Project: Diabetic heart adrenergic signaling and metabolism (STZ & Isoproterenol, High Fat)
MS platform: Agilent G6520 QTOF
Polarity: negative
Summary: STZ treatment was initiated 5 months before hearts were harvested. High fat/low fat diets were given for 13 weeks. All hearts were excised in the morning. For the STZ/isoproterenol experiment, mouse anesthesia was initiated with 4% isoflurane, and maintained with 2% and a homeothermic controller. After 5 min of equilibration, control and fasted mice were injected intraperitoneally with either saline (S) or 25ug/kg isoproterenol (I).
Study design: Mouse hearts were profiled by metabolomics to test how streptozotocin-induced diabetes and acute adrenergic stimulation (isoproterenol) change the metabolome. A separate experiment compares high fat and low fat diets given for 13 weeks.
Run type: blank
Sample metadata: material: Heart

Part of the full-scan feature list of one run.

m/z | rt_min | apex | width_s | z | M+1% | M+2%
399.052 | 26.97 | 1.8e3 | 17 | 1 | 34 | 51
330.980 | 27.00 | 2.4e3 | 12 | - | - | -
248.974 | 27.03 | 6.6e3 | 32 | - | - | -
444.975 | 27.03 | 1.5e3 | 8 | - | - | -
285.099 | 27.05 | 1.4e4 | 11 | 1 | 23 | 10
380.977 | 27.05 | 3.6e3 | 8 | - | - | -
430.975 | 27.10 | 4.3e3 | 7 | 1 | 13 | -
494.970 | 27.10 | 2.0e3 | 9 | - | - | -
199.170 | 27.13 | 1.5e3 | 9 | - | - | -
480.972 | 27.15 | 2.7e3 | 8 | - | - | -
544.967 | 27.15 | 1.6e3 | 8 | - | - | -
266.152 | 27.22 | 1.8e3 | 12 | - | - | -
265.148 | 27.23 | 1.5e4 | 8 | 1 | 15 | -
519.111 | 27.23 | 6.2e3 | 23 | 1 | 35 | 51
530.971 | 27.23 | 1.5e3 | 9 | - | - | -
465.130 | 27.26 | 9.6e3 | 13 | - | - | -
227.202 | 27.28 | 4.9e3 | 8 | 1 | 15 | -
309.175 | 27.28 | 2.0e3 | 8 | - | - | -
297.154 | 27.28 | 1.9e3 | 8 | - | - | -
466.131 | 27.31 | 3.8e3 | 18 | - | - | -
311.169 | 27.35 | 5.1e3 | 9 | 1 | 17 | -
359.119 | 27.35 | 2.6e3 | 11 | - | - | -
241.217 | 27.36 | 3.5e3 | 11 | 1 | 25 | -
421.227 | 27.38 | 1.3e4 | 8 | 1 | 25 | 11
543.100 | 27.40 | 4.2e3 | 16 | 1 | 47 | 41
427.139 | 27.40 | 2.5e3 | 15 | 1 | 39 | -
293.179 | 27.41 | 6.3e3 | 8 | - | - | -
445.131 | 27.41 | 2.3e3 | 18 | 1 | 28 | -
579.077 | 27.41 | 1.5e3 | 18 | 1 | 37 | 62
405.157 | 27.43 | 6.7e4 | 16 | 1 | 33 | 12
441.133 | 27.43 | 5.1e4 | 16 | 1 | 32 | 46
325.185 | 27.45 | 5.9e3 | 10 | 1 | 23 | 8
307.196 | 27.50 | 1.7e3 | 7 | - | - | -
259.922 | 27.50 | 1.5e3 | 52 | - | - | -
337.204 | 27.50 | 1.5e3 | 10 | - | - | -
255.234 | 27.51 | 2.0e4 | 10 | 1 | 20 | 3
381.230 | 27.51 | 1.4e3 | 9 | - | - | -
194.910 | 27.53 | 4.2e3 | 70 | - | - | -
339.201 | 27.53 | 2.4e3 | 10 | - | - | -
194.908 | 27.55 | 4.3e3 | 150 | - | - | -
269.247 | 27.61 | 2.0e3 | 13 | - | - | -
465.128 | 27.61 | 1.6e3 | 45 | - | - | -
321.210 | 27.63 | 1.6e3 | 12 | - | - | -
176.046 | 27.65 | 1.5e3 | 69 | - | - | -
479.176 | 27.81 | 3.4e3 | 18 | 1 | 38 | -
515.154 | 27.81 | 2.6e3 | 21 | 1 | 43 | 63
283.265 | 27.85 | 1.2e4 | 14 | 1 | 21 | -
332.272 | 27.98 | 1.9e3 | 22 | - | - | -
392.292 | 28.18 | 1.8e3 | 54 | - | - | -
234.923 | 28.24 | 1.4e3 | 48 | - | - | -
681.157 | 28.41 | 1.4e3 | 26 | 1 | 56 | -
331.269 | 28.44 | 1.0e4 | 52 | - | - | -
635.209 | 28.44 | 8.0e3 | 29 | 1 | 50 | 55
367.244 | 28.44 | 1.4e3 | 60 | - | - | -
599.233 | 28.48 | 8.7e3 | 30 | 1 | 45 | 24
391.289 | 28.49 | 6.4e3 | 50 | - | - | -
332.270 | 28.49 | 2.9e3 | 41 | - | - | -
259.921 | 28.64 | 1.5e3 | 13 | - | - | -
289.060 | 28.71 | 1.3e3 | 53 | - | - | -
259.924 | 28.82 | 1.3e3 | 29 | - | - | -
659.199 | 28.86 | 1.5e3 | 77 | - | - | -
441.135 | 28.94 | 1.5e3 | 41 | - | - | -
807.991 | 29.14 | 2.4e3 | 310 | - | - | -
116.072 | 29.30 | 1.7e3 | 9 | - | - | -
329.289 | 29.44 | 4.8e3 | 66 | 1 | 29 | -
59.015 | 29.52 | 1.7e3 | 95 | - | - | -
389.310 | 29.55 | 3.1e3 | 77 | 1 | 31 | -
259.922 | 29.64 | 1.4e3 | 60 | - | - | -
829.284 | 29.98 | 1.4e3 | 16 | 1 | 56 | -
793.309 | 30.02 | 1.5e3 | 38 | 1 | 67 | -
701.508 | 30.17 | 1.4e3 | 7 | - | - | -
211.081 | 30.22 | 1.6e3 | 10 | - | - | -
248.975 | 30.46 | 1.4e3 | 110 | - | - | -
286.912 | 31.13 | 1.3e3 | 116 | - | - | -
807.997 | 31.59 | 1.7e3 | 5 | - | - | -
336.899 | 32.06 | 1.5e3 | 105 | - | - | -
441.133 | 32.94 | 1.8e3 | 268 | 1 | 41 | -
116.963 | 33.15 | 1.4e3 | 45 | - | - | -
